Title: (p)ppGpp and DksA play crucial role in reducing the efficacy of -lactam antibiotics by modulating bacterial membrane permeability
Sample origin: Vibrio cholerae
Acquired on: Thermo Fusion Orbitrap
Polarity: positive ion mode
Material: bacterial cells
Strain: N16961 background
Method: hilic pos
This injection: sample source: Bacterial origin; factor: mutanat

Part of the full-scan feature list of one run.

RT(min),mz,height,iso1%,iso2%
5.79,213.2074,1.2e4,-,-
5.79,242.7948,1.1e4,-,-
5.79,124.0244,1.1e4,-,-
5.79,127.1231,9.6e3,-,-
5.79,244.7921,8.5e3,-,-
5.79,534.2772,8.3e3,-,-
5.79,199.1917,7.4e3,-,-
5.79,316.7274,7.2e3,-,-
5.79,213.9345,7.2e3,-,-
5.79,302.7506,7.0e3,-,-
5.79,183.0615,6.7e3,-,-
5.79,463.2400,6.7e3,-,-
5.79,226.8208,6.6e3,-,-
5.79,329.1726,6.5e3,-,-
5.79,433.2293,5.5e3,-,-
5.82,94.9297,4.1e4,-,-
5.82,160.9014,2.5e4,-,-
5.82,229.1547,1.5e4,-,-
5.82,178.8735,1.3e4,-,-
5.82,199.0390,1.2e4,-,-
5.82,104.9924,1.2e4,-,-
5.82,297.2398,1.2e4,-,-
5.82,362.1922,1.1e4,-,-
5.82,316.9203,1.1e4,-,-
5.82,104.0707,1.0e4,-,-
5.82,300.2017,1.0e4,-,-
5.82,243.1340,9.4e3,-,-
5.82,199.1693,8.3e3,-,-
5.82,168.8623,8.2e3,-,-
5.82,323.2987,7.3e3,-,-
5.82,158.0965,7.1e3,-,-
5.82,187.1264,5.6e3,-,-
5.85,251.9671,4.7e4,-,-
5.85,147.0765,3.7e4,-,-
5.85,209.1285,1.9e4,-,-
5.85,332.1817,1.9e4,-,-
5.85,236.1493,1.8e4,-,-
5.85,235.9932,1.6e4,-,-
5.85,289.9230,1.6e4,-,-
5.85,363.8555,1.0e4,-,-
5.85,445.1202,9.5e3,-,-
5.85,429.2343,9.4e3,-,-
5.85,260.1856,9.0e3,-,-
5.85,178.0355,8.5e3,-,-
5.85,280.1625,6.8e3,-,-
5.85,474.2562,6.3e3,-,-
5.85,419.2138,6.3e3,-,-
5.85,132.1496,5.8e3,-,-
5.88,319.0304,2.2e4,-,-
5.88,348.1766,1.8e4,-,-
5.88,618.3090,1.8e4,-,-
5.88,130.0976,1.7e4,-,-
5.88,207.0976,1.7e4,-,-
5.88,175.1329,1.1e4,-,-
5.88,279.1007,1.1e4,-,-
5.88,472.6918,9.1e3,-,-
5.88,405.1981,8.4e3,-,-
5.88,303.1663,7.0e3,-,-
5.88,96.9278,5.8e3,-,-
5.91,335.0042,5.7e4,-,-
5.91,469.2771,3.9e4,-,-
5.91,223.1190,3.3e4,-,-
5.91,824.1206,2.5e4,-,-
5.91,237.0038,1.7e4,-,-
5.91,308.8527,1.3e4,-,-
5.91,297.0485,1.3e4,-,-
5.91,373.2082,1.3e4,-,-
5.91,250.1650,1.1e4,-,-
5.91,191.1026,1.1e4,-,-
5.91,248.1241,8.7e3,-,-
5.91,107.0704,8.0e3,-,-
5.91,544.9379,7.9e3,-,-
5.91,470.6942,7.4e3,-,-
5.91,423.9446,7.3e3,-,-
5.91,151.0965,6.4e3,-,-
5.94,248.8964,7.2e4,-,-
5.94,139.0979,6.1e4,-,-
5.94,232.9225,4.8e4,-,-
5.94,322.8290,4.5e4,-,-
5.94,284.0989,3.9e4,-,-
5.94,322.0549,3.9e4,-,-
5.94,307.0440,3.8e4,-,-
5.94,306.8551,3.0e4,-,-
5.94,318.1660,2.5e4,-,-
5.94,324.8266,2.2e4,-,-
5.94,299.1004,2.1e4,-,-
5.94,398.7591,1.7e4,-,-
5.94,494.2723,1.6e4,-,-
5.94,751.8776,1.6e4,-,-
5.94,380.7877,1.6e4,-,-
5.94,218.1136,1.4e4,-,-
5.94,392.9850,1.4e4,-,-
5.94,396.7618,1.4e4,-,-
5.94,708.3314,1.3e4,91,-
5.94,506.9819,1.3e4,-,-
5.94,337.0562,1.2e4,-,-
5.94,389.2031,1.0e4,-,-
5.94,169.0374,9.2e3,-,-
5.94,163.0714,9.2e3,-,-
5.94,456.7175,8.9e3,-,-
5.94,430.9237,8.8e3,-,-
5.94,810.1332,7.8e3,-,-
5.94,248.1857,7.5e3,-,-
5.94,306.3003,7.1e3,-,-
5.94,208.1332,6.8e3,-,-
5.94,284.2949,6.0e3,-,-
5.94,517.2625,5.9e3,-,-
5.94,364.8139,5.7e3,-,-
5.96,355.0115,7.8e4,-,-
5.96,194.9666,6.3e4,-,-
5.96,382.9180,5.7e4,-,-
5.96,420.8739,5.0e4,-,-
5.96,404.9000,4.4e4,-,-
5.96,366.9441,4.1e4,-,-
5.96,357.0084,3.8e4,-,-
5.96,806.0787,3.7e4,-,-
5.96,344.0912,3.5e4,-,-
5.96,284.8731,3.2e4,-,-
5.96,392.9675,2.6e4,-,-
5.96,212.9387,2.4e4,-,-
5.96,359.0072,2.4e4,-,-
5.96,305.2687,2.2e4,-,-
5.96,250.8945,1.6e4,-,-
5.96,285.0483,1.5e4,-,-
5.96,394.9646,1.5e4,-,-
5.96,268.8993,1.4e4,-,-
5.96,361.1719,1.3e4,-,-
5.96,396.9630,1.1e4,-,-
5.96,141.1638,1.1e4,-,-
5.96,270.9528,1.0e4,-,-
5.96,216.9486,9.3e3,-,-
5.96,311.8921,8.9e3,-,-
5.96,222.1125,8.8e3,-,-
5.96,144.1020,5.9e3,-,-
5.96,217.1071,5.7e3,-,-
5.99,250.0922,6.4e4,-,-
5.99,220.0815,3.3e4,-,-
5.99,193.0819,2.4e4,-,-
5.99,376.1018,1.8e4,-,-
5.99,246.1085,1.7e4,-,-
5.99,680.8469,1.1e4,-,-
5.99,470.2805,9.0e3,-,-
5.99,115.0869,8.9e3,-,-
6.02,430.9633,7.0e4,-,-
6.02,923.7115,6.9e4,-,-
6.02,598.0351,6.2e4,-,-
6.02,923.4616,4.7e4,96,-
6.02,740.0485,4.3e4,-,-
6.02,380.1124,3.7e4,-,-
6.02,199.1566,3.0e4,-,-
6.02,258.0375,2.8e4,-,-
6.02,423.2352,2.8e4,-,-
6.02,227.1139,2.4e4,-,-
6.02,675.3297,2.2e4,-,-
6.02,375.1876,1.4e4,-,-
6.02,215.1391,1.3e4,-,-
6.02,358.1975,1.1e4,-,-
6.05,480.1138,7.4e4,-,-
6.05,189.1234,7.1e4,-,-
6.05,630.0710,6.7e4,-,-
6.05,446.9372,6.4e4,-,-
6.05,333.0606,6.2e4,-,-
6.05,359.2653,6.0e4,-,-
6.05,225.9703,6.0e4,-,-
6.05,333.0695,4.5e4,-,-
6.05,719.3092,4.0e4,-,-
6.05,192.0243,3.7e4,-,-
6.05,924.2135,3.4e4,-,-
6.05,757.2653,3.3e4,-,-
6.05,280.1027,3.2e4,-,-
6.05,406.0747,3.1e4,-,-
6.05,227.0339,2.7e4,-,-
6.05,545.2354,2.1e4,-,-
6.05,242.0538,2.0e4,-,-
6.05,192.1593,1.9e4,-,-
6.05,129.6567,1.8e4,-,-
6.05,234.1086,1.6e4,-,-
6.05,130.4451,1.4e4,-,-
6.05,206.0667,1.3e4,-,-
6.08,85.0285,5.5e4,-,-
6.08,275.1350,5.4e4,-,-
6.08,206.1024,5.0e4,-,-
6.08,131.0469,4.8e4,-,-
6.08,344.1817,4.3e4,-,-
6.08,290.1347,3.2e4,-,-
6.08,333.3000,3.0e4,-,-
6.08,317.0831,2.4e4,-,-
6.08,200.1756,2.1e4,-,-
6.08,391.2846,1.7e4,-,-
6.08,188.0145,1.7e4,-,-
6.08,134.0812,1.5e4,-,-
6.08,285.1081,1.4e4,-,-
6.08,316.1505,9.9e3,-,-
6.11,605.0182,6.7e4,-,-
6.11,148.1668,6.6e4,-,-
6.11,584.4383,6.3e4,-,-
6.11,157.0609,6.3e4,-,-
6.11,213.0272,6.1e4,-,-
6.11,595.8245,5.2e4,-,-
6.11,405.0096,4.9e4,-,-
